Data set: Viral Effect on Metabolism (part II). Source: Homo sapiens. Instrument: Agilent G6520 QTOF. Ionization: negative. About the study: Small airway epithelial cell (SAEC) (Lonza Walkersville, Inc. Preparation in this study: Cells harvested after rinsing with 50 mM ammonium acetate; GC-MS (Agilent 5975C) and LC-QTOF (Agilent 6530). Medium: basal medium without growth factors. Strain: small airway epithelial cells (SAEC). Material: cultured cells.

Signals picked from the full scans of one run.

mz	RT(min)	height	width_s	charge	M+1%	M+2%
531.291	13.24	1.9e3	20	-	-	-
182.059	13.25	4.8e3	13	-	-	-
503.279	13.25	2.4e3	16	-	-	-
271.020	13.25	2.3e3	14	-	-	-
663.367	13.25	2.1e3	24	1	58	-
313.175	13.25	1.8e3	19	-	-	-
406.249	13.25	1.7e3	24	-	-	-
489.283	13.27	4.7e3	27	-	-	-
488.283	13.27	3.6e3	84	-	-	-
174.955	13.27	2.6e3	5	-	-	-
462.283	13.27	2.3e3	32	-	-	-
78.961	13.27	2.1e3	13	-	-	-
390.135	13.27	1.8e3	38	-	-	-
334.147	13.29	2.8e3	91	-	-	-
445.277	13.29	2.5e3	29	-	-	-
490.293	13.30	2.1e3	36	-	-	-
583.355	13.30	2.0e3	19	-	-	-
60.995	13.30	1.9e3	81	-	-	-
377.189	13.32	2.2e3	23	-	-	-
271.025	13.34	2.8e3	7	-	-	-
476.325	13.35	3.1e3	14	-	-	-
195.037	13.35	2.4e3	38	-	-	-
225.074	13.35	2.2e3	9	-	-	-
529.284	13.37	2.6e3	27	-	-	-
474.270	13.37	2.4e3	23	-	-	-
309.086	13.37	1.9e3	7	-	-	-
556.319	13.37	1.7e3	16	-	-	-
275.106	13.39	3.3e3	28	-	-	-
583.351	13.39	2.0e3	5	-	-	-
502.347	13.39	1.8e3	6	-	-	-
222.915	13.42	1.9e3	42	-	-	-
517.280	13.44	2.8e3	11	-	-	-
345.091	13.44	2.0e3	31	-	-	-
287.227	13.47	2.5e3	20	-	-	-
415.159	13.47	1.9e3	51	-	-	-
583.355	13.49	2.2e3	8	-	-	-
365.112	13.49	2.0e3	21	-	-	-
501.270	13.49	2.0e3	44	-	-	-
207.017	13.49	1.8e3	9	-	-	-
609.362	13.50	2.2e3	74	-	-	-
502.346	13.50	1.9e3	62	-	-	-
165.023	13.52	2.4e3	39	-	-	-
457.282	13.52	1.8e3	32	-	-	-
505.279	13.52	1.8e3	22	-	-	-
460.305	13.54	3.0e3	184	-	-	-
121.031	13.54	2.8e3	12	-	-	-
174.989	13.54	2.3e3	65	-	-	-
419.250	13.55	1.8e3	8	-	-	-
495.273	13.57	2.1e3	33	-	-	-
517.286	13.60	2.8e3	85	-	-	-
511.284	13.60	2.4e3	52	-	-	-
132.015	13.60	1.9e3	118	-	-	-
257.048	13.60	1.7e3	36	-	-	-
540.315	13.62	2.5e3	54	-	-	-
271.020	13.64	3.0e3	22	-	-	-
262.076	13.64	2.4e3	36	-	-	-
472.261	13.64	2.2e3	12	-	-	-
287.230	13.67	2.7e3	13	-	-	-
277.057	13.67	2.4e3	29	-	-	-
420.251	13.67	1.8e3	78	-	-	-
591.338	13.69	2.1e3	48	-	-	-
263.103	13.69	2.0e3	14	-	-	-
220.889	13.70	3.5e3	76	-	-	-
286.048	13.70	2.0e3	21	-	-	-
189.010	13.70	1.9e3	55	-	-	-
220.067	13.72	3.2e3	134	-	-	-
445.283	13.72	2.6e3	22	-	-	-
244.907	13.72	1.9e3	31	-	-	-
339.035	13.72	1.8e3	36	-	-	-
253.071	13.74	3.5e3	35	-	-	-
474.275	13.74	2.5e3	29	-	-	-
215.038	13.74	1.9e3	49	-	-	-
661.369	13.74	1.8e3	49	-	-	-
311.173	13.75	2.8e3	47	-	-	-
462.280	13.75	2.1e3	26	-	-	-
297.110	13.77	3.5e3	9	-	-	-
529.282	13.77	2.2e3	54	-	-	-
315.224	13.77	1.8e3	11	-	-	-
271.084	13.79	3.2e3	129	-	-	-
499.284	13.79	2.1e3	58	-	-	-
469.257	13.79	1.8e3	55	-	-	-
414.254	13.82	3.2e3	176	-	-	-
497.277	13.82	2.8e3	136	-	-	-
477.319	13.82	2.1e3	25	-	-	-
248.058	13.82	1.8e3	29	-	-	-
174.060	13.84	3.6e3	124	-	-	-
625.395	13.84	2.0e3	104	-	-	-
446.265	13.85	2.1e3	9	-	-	-
663.362	13.85	2.1e3	47	-	-	-
195.039	13.85	2.1e3	14	-	-	-
423.326	13.85	2.0e3	19	-	-	-
274.104	13.87	5.1e3	12	-	-	-
296.088	13.87	2.1e3	13	-	-	-
377.190	13.87	2.0e3	13	-	-	-
325.020	13.87	1.9e3	12	-	-	-
61.990	13.89	4.1e3	84	-	-	-
462.288	13.89	2.0e3	13	-	-	-
436.278	13.89	1.8e3	17	-	-	-
295.183	13.90	2.6e3	64	-	-	-
225.074	13.90	2.5e3	44	-	-	-
257.046	13.90	1.8e3	43	-	-	-
491.278	13.90	1.8e3	27	-	-	-
210.916	13.92	2.7e3	70	-	-	-
259.226	13.92	2.2e3	124	-	-	-
303.219	13.92	1.9e3	53	-	-	-
485.263	13.92	1.8e3	14	-	-	-
287.231	13.94	2.2e3	8	-	-	-
344.987	13.94	2.2e3	47	-	-	-
502.258	13.94	1.9e3	23	-	-	-
397.157	13.95	2.7e3	72	-	-	-
600.377	13.95	1.9e3	220	-	-	-
446.258	13.95	1.8e3	12	-	-	-
489.285	13.99	4.8e3	63	1	40	-
471.266	13.99	2.8e3	116	-	-	-
583.354	13.99	2.5e3	60	-	-	-
472.258	13.99	2.4e3	53	-	-	-
269.044	13.99	2.1e3	9	-	-	-
315.225	13.99	2.0e3	5	-	-	-
531.283	13.99	2.0e3	44	-	-	-
289.117	14.00	3.1e3	8	-	-	-
432.266	14.02	3.9e3	392	-	-	-
624.400	14.02	1.9e3	8	-	-	-
556.315	14.02	1.8e3	61	-	-	-
120.035	14.04	3.2e3	38	-	-	-
263.105	14.04	2.2e3	12	-	-	-
557.318	14.04	1.7e3	57	-	-	-
309.083	14.05	2.5e3	29	-	-	-
325.024	14.07	2.1e3	81	-	-	-
490.295	14.07	2.1e3	23	-	-	-
339.032	14.07	1.9e3	72	-	-	-
195.035	14.09	2.5e3	22	-	-	-
495.275	14.09	2.1e3	51	-	-	-
591.337	14.12	2.1e3	80	-	-	-
406.249	14.12	2.0e3	89	-	-	-
120.032	14.14	2.7e3	11	-	-	-
262.076	14.14	2.5e3	17	-	-	-
336.071	14.14	2.1e3	36	-	-	-
269.047	14.14	1.9e3	47	-	-	-
533.260	14.14	1.8e3	26	-	-	-
365.229	14.15	3.3e3	80	-	-	-
196.997	14.17	4.5e3	101	-	-	-
603.347	14.17	2.2e3	85	-	-	-
345.092	14.17	2.0e3	35	-	-	-
543.295	14.17	1.8e3	68	-	-	-
327.046	14.19	2.2e3	19	-	-	-
419.253	14.19	1.9e3	15	-	-	-
474.276	14.20	2.7e3	39	-	-	-
211.064	14.20	1.7e3	77	-	-	-
448.268	14.22	3.7e3	88	-	-	-
516.293	14.22	2.3e3	72	-	-	-
502.258	14.22	1.7e3	24	-	-	-
446.268	14.24	2.1e3	57	-	-	-
262.079	14.24	2.0e3	7	-	-	-
377.187	14.24	1.9e3	30	-	-	-
530.297	14.24	1.8e3	34	-	-	-
225.076	14.25	2.4e3	15	-	-	-
357.047	14.25	2.3e3	34	-	-	-
505.276	14.25	1.9e3	58	-	-	-
347.212	14.27	3.1e3	115	-	-	-
156.953	14.27	2.8e3	35	-	-	-
287.228	14.27	2.8e3	26	-	-	-
499.285	14.27	2.1e3	9	-	-	-
263.039	14.29	3.6e3	84	-	-	-
315.219	14.29	2.4e3	13	-	-	-
444.252	14.29	2.0e3	30	-	-	-
591.330	14.29	1.8e3	9	-	-	-
195.036	14.30	2.3e3	41	-	-	-
365.112	14.32	2.2e3	91	-	-	-
415.277	14.32	1.8e3	21	-	-	-
503.278	14.34	1.8e3	9	-	-	-
450.310	14.35	2.6e3	47	-	-	-
286.049	14.35	2.1e3	106	-	-	-
462.288	14.35	2.1e3	26	-	-	-
511.288	14.35	2.0e3	11	-	-	-
423.276	14.35	1.8e3	6	-	-	-
286.103	14.37	2.1e3	34	-	-	-
609.366	14.37	1.9e3	14	-	-	-
462.283	14.37	1.8e3	19	-	-	-
277.059	14.39	2.4e3	42	-	-	-
513.279	14.39	1.9e3	11	-	-	-
564.342	14.39	1.8e3	19	-	-	-
295.180	14.40	2.7e3	12	-	-	-
211.065	14.40	1.9e3	9	-	-	-
304.061	14.45	2.5e3	39	-	-	-
289.074	14.49	2.1e3	25	-	-	-
381.987	14.50	3.8e3	19	-	-	-
680.111	14.50	2.4e3	15	1	54	-
410.050	14.50	2.0e3	17	-	-	-
242.081	14.50	1.9e3	13	-	-	-
184.111	14.50	1.8e3	12	-	-	-
179.046	14.52	2.5e3	15	-	-	-
572.235	14.52	2.3e3	9	-	-	-
225.071	14.52	2.3e3	15	-	-	-
310.078	14.52	1.8e3	17	-	-	-
179.048	14.54	2.4e3	8	-	-	-
262.083	14.54	2.3e3	18	-	-	-
156.950	14.54	2.3e3	10	-	-	-
352.045	14.54	1.9e3	19	-	-	-
701.087	14.54	1.8e3	14	-	-	-
199.074	14.54	1.7e3	7	-	-	-
260.090	14.55	5.0e3	13	-	-	-
613.161	14.55	3.7e3	12	1	42	-
238.083	14.55	3.1e3	19	-	-	-
1002.162	14.55	3.0e3	9	1	46	35
145.062	14.55	3.0e3	15	-	-	-
964.207	14.55	3.0e3	9	1	46	45
155.084	14.55	2.8e3	16	-	-	-
181.062	14.55	2.7e3	14	-	-	-
986.190	14.55	2.7e3	10	1	40	-
197.054	14.55	2.6e3	15	-	-	-
153.068	14.55	2.2e3	13	-	-	-
146.048	14.55	2.1e3	17	-	-	-
1024.143	14.55	2.0e3	10	-	-	-
387.998	14.57	5.5e3	19	-	-	-
160.009	14.57	4.1e3	15	-	-	-
210.089	14.57	3.6e3	15	-	-	-
197.057	14.57	3.1e3	11	-	-	-
717.062	14.57	2.4e3	16	-	-	-
141.066	14.57	2.1e3	15	-	-	-
635.351	14.57	2.1e3	14	-	-	-
982.160	14.57	1.8e3	8	-	-	-
689.070	14.59	3.0e3	12	1	29	-
711.051	14.59	2.9e3	13	-	-	-
167.048	14.59	2.5e3	14	-	-	-
403.973	14.60	2.6e3	20	-	-	-
225.075	14.60	2.5e3	14	-	-	-
372.022	14.64	4.3e3	21	-	-	-
351.044	14.64	3.0e3	17	-	-	-
517.280	14.65	1.7e3	13	-	-	-
352.038	14.70	1.7e3	22	-	-	-
379.095	14.74	3.6e3	36	-	-	-
538.959	14.74	1.9e3	10	3	58	-
174.958	14.77	3.4e3	79	-	-	-
515.292	14.77	2.9e3	44	-	-	-
423.328	14.79	1.9e3	12	-	-	-
516.298	14.79	1.9e3	33	-	-	-
472.262	14.79	1.8e3	9	-	-	-
463.292	14.80	4.1e3	128	-	-	-
609.362	14.80	2.0e3	35	-	-	-
490.297	14.80	1.8e3	28	-	-	-
445.282	14.82	2.3e3	11	-	-	-
397.158	14.82	2.3e3	20	-	-	-
206.075	14.82	1.9e3	6	-	-	-
383.037	14.84	4.1e3	9	-	-	-
450.307	14.84	2.5e3	11	-	-	-
495.274	14.84	2.4e3	42	-	-	-
173.033	14.85	4.5e3	10	-	-	-
489.283	14.85	3.8e3	13	-	-	-
448.270	14.85	3.4e3	161	-	-	-
488.282	14.85	2.1e3	31	-	-	-
529.278	14.85	1.9e3	17	-	-	-
380.977	14.87	4.7e3	49	-	-	-
237.093	14.87	4.2e3	43	-	-	-
311.172	14.87	2.7e3	85	-	-	-
325.024	14.87	2.1e3	15	-	-	-
225.077	14.89	2.6e3	7	-	-	-
491.282	14.89	1.8e3	13	-	-	-
279.135	14.89	1.8e3	40	-	-	-
202.057	14.90	3.9e3	60	-	-	-
517.284	14.90	2.4e3	117	-	-	-
274.058	14.90	2.2e3	41	-	-	-
269.046	14.90	1.8e3	22	-	-	-
195.037	14.92	2.6e3	33	-	-	-
474.279	14.92	2.6e3	26	-	-	-
287.230	14.92	2.5e3	14	-	-	-
488.287	14.92	2.3e3	15	-	-	-
511.287	14.92	2.2e3	37	-	-	-
215.039	14.92	2.0e3	52	-	-	-
277.059	14.92	1.9e3	11	-	-	-
503.287	14.92	1.7e3	14	-	-	-
295.182	14.94	3.0e3	33	-	-	-
423.277	14.94	2.4e3	16	-	-	-
178.986	14.94	2.2e3	161	-	-	-
477.321	14.94	2.0e3	77	-	-	-
625.399	14.94	2.0e3	12	-	-	-
490.291	14.94	1.9e3	9	-	-	-
271.082	14.95	3.1e3	6	-	-	-
485.263	14.95	1.9e3	50	-	-	-
235.111	14.95	1.8e3	41	-	-	-
156.953	14.97	3.2e3	27	-	-	-
621.358	14.97	2.3e3	356	-	-	-
513.278	14.97	2.3e3	39	-	-	-
583.351	14.97	2.1e3	64	-	-	-
254.027	14.97	1.7e3	14	-	-	-
472.259	14.99	2.3e3	34	-	-	-
286.101	14.99	2.2e3	17	-	-	-
446.265	14.99	2.1e3	25	-	-	-
269.050	14.99	1.9e3	9	-	-	-
198.965	14.99	1.8e3	8	-	-	-
474.273	15.00	2.4e3	13	-	-	-
444.246	15.00	1.8e3	17	-	-	-
445.284	15.02	2.2e3	13	-	-	-
415.273	15.02	1.9e3	12	-	-	-
388.970	15.04	5.6e3	30	-	-	-
120.033	15.04	2.7e3	14	-	-	-
365.112	15.04	2.6e3	34	-	-	-
318.150	15.04	2.1e3	312	-	-	-
404.233	15.04	2.1e3	397	-	-	-
430.248	15.04	2.1e3	95	-	-	-
360.067	15.04	2.0e3	8	-	-	-
260.111	15.05	2.5e3	6	-	-	-
377.191	15.05	2.0e3	81	-	-	-
203.070	15.05	1.9e3	6	-	-	-
307.150	15.05	1.9e3	10	-	-	-
317.236	15.05	1.8e3	37	-	-	-
254.024	15.05	1.8e3	15	-	-	-
351.014	15.09	3.4e3	12	-	-	-
609.355	15.09	2.3e3	8	-	-	-
351.095	15.09	2.3e3	42	-	-	-
231.099	15.09	2.2e3	8	-	-	-
490.301	15.09	2.0e3	38	-	-	-
462.279	15.09	1.8e3	8	-	-	-
132.998	15.10	3.9e3	160	-	-	-
309.089	15.10	2.4e3	26	-	-	-
269.046	15.10	2.0e3	29	-	-	-
406.249	15.10	1.9e3	25	-	-	-
217.100	15.10	1.9e3	8	-	-	-
499.285	15.10	1.9e3	10	-	-	-
444.252	15.10	1.8e3	7	-	-	-
174.962	15.12	3.8e3	20	-	-	-
271.085	15.12	3.2e3	17	-	-	-
325.189	15.12	2.8e3	106	-	-	-
471.270	15.12	2.2e3	41	-	-	-
591.336	15.12	1.9e3	73	-	-	-
232.925	15.14	3.3e3	53	-	-	-
231.095	15.14	2.0e3	11	-	-	-
263.105	15.15	2.4e3	72	-	-	-
195.034	15.15	2.2e3	19	-	-	-
303.219	15.17	2.4e3	84	-	-	-
157.088	15.17	1.9e3	115	-	-	-
341.192	15.17	1.8e3	26	-	-	-
232.015	15.19	4.9e3	6	-	-	-
261.129	15.19	2.5e3	81	-	-	-
225.077	15.19	2.5e3	6	-	-	-
194.983	15.19	2.4e3	9	-	-	-
462.287	15.19	1.9e3	36	-	-	-
325.024	15.19	1.9e3	5	-	-	-
338.975	15.20	3.9e3	29	-	-	-
205.063	15.20	3.2e3	10	-	-	-
120.034	15.20	2.7e3	18	-	-	-
144.068	15.20	2.3e3	9	-	-	-
78.961	15.20	2.2e3	9	-	-	-
156.954	15.22	3.3e3	20	-	-	-
211.060	15.22	3.0e3	11	-	-	-
218.071	15.24	4.3e3	9	-	-	-
253.073	15.24	4.2e3	125	-	-	-
173.044	15.24	3.7e3	13	-	-	-
487.284	15.24	3.2e3	9	-	-	-
474.282	15.24	2.6e3	109	-	-	-
286.104	15.24	2.2e3	55	-	-	-
130.053	15.24	2.1e3	8	-	-	-
217.104	15.24	1.8e3	49	-	-	-
499.278	15.24	1.8e3	6	-	-	-
288.977	15.25	3.8e3	23	-	-	-
134.975	15.25	2.7e3	131	-	-	-
423.276	15.25	2.4e3	18	-	-	-
381.102	15.25	2.1e3	10	-	-	-
191.058	15.27	3.3e3	12	-	-	-
609.364	15.27	1.7e3	57	-	-	-
145.051	15.29	2.8e3	13	-	-	-
347.213	15.29	2.6e3	248	-	-	-
445.290	15.29	2.4e3	65	-	-	-
487.282	15.30	2.8e3	43	-	-	-
325.187	15.30	2.7e3	56	-	-	-
499.283	15.30	1.9e3	8	-	-	-
171.104	15.32	3.7e3	324	-	-	-
173.081	15.32	3.4e3	28	-	-	-
635.125	15.32	2.2e3	9	-	-	-
300.050	15.32	2.1e3	15	-	-	-
423.326	15.32	1.9e3	18	-	-	-
129.022	15.34	3.8e3	10	-	-	-
174.959	15.34	3.6e3	12	-	-	-
187.099	15.35	4.2e3	17	-	-	-
287.227	15.35	3.0e3	38	-	-	-
315.219	15.35	2.7e3	13	-	-	-
194.986	15.37	3.7e3	73	-	-	-
300.053	15.37	1.8e3	11	-	-	-
136.982	15.37	1.7e3	11	-	-	-
211.068	15.37	1.7e3	9	-	-	-
117.019	15.39	5.6e3	13	-	-	-
174.962	15.39	4.0e3	19	-	-	-
236.991	15.39	3.8e3	10	-	-	-
255.027	15.39	3.5e3	319	-	-	-
367.090	15.39	2.1e3	15	-	-	-
132.024	15.39	1.7e3	6	-	-	-
152.047	15.40	4.2e3	10	-	-	-
257.048	15.40	1.8e3	27	-	-	-
625.396	15.40	1.8e3	79	-	-	-
195.034	15.42	2.5e3	17	-	-	-
225.078	15.42	2.1e3	9	-	-	-
295.187	15.42	2.0e3	5	-	-	-
68.053	15.45	2.1e3	8	-	-	-
285.203	15.45	1.8e3	22	-	-	-
190.017	15.47	3.4e3	10	-	-	-
212.001	15.49	2.2e3	8	-	-	-
220.890	15.52	2.1e3	48	-	-	-
192.987	15.52	1.8e3	12	-	-	-
364.236	15.52	1.8e3	17	-	-	-
311.172	15.54	2.6e3	80	-	-	-
515.290	15.54	2.2e3	18	-	-	-
